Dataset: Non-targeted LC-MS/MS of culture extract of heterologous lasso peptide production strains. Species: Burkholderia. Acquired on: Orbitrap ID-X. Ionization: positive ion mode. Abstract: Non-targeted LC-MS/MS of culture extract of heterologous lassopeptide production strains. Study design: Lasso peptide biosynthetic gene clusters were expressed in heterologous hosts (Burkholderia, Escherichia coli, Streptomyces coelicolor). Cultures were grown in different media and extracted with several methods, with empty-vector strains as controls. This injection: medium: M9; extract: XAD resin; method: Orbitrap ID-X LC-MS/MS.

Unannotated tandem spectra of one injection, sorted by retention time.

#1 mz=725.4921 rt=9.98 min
strong (>30%): 87.045 89.061 133.088 177.115
medium (5-30%): 102.069 124.082 176.131 199.129 220.158 221.142

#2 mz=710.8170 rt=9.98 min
strong (>30%): 87.045 89.061 133.088 177.115
medium (5-30%): 102.069 155.102 176.131 199.129 220.158 221.142

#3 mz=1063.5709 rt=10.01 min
strong (>30%): 911.505 971.525 1063.576
medium (5-30%): 452.243 482.253 510.245 580.291 640.310 1003.551 1031.550

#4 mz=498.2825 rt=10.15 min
strong (>30%): 438.266 498.288
medium (5-30%): 89.060 98.061 117.092 133.087 173.155 236.152 340.192 398.274

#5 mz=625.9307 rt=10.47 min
strong (>30%): 89.060 133.087
medium (5-30%): 80.055 87.045 102.068 117.092 144.078 177.114 221.141
weak (<5%): 124.081

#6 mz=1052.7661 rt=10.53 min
strong (>30%): 147.102 205.145
medium (5-30%): 101.060 115.076 117.092 129.092 175.134 233.177 263.188 1052.778

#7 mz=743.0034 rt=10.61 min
strong (>30%): 89.061 133.088
medium (5-30%): 87.045 117.093 144.079 166.093 177.115 188.106 221.142 283.181

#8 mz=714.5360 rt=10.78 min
strong (>30%): 87.045 89.061 117.093 133.088 177.115
medium (5-30%): 102.069 115.077 175.136 199.129 221.142

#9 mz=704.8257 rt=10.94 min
strong (>30%): 563.515
medium (5-30%): 81.071 83.087 87.045 89.061 95.087 109.103 133.088 177.115 221.142

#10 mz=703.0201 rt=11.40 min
strong (>30%): 89.061 133.088
medium (5-30%): 87.045 117.093 134.091 177.115 191.131 503.316
weak (<5%): 233.179 249.174

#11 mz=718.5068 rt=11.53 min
strong (>30%): 89.061 133.088 177.115
medium (5-30%): 87.045 102.069 117.093 124.082 155.101 199.129 221.142

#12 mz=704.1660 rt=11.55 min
strong (>30%): 89.062 133.089 177.116 563.518
medium (5-30%): 87.046 89.055 102.070 117.094 199.130 221.144
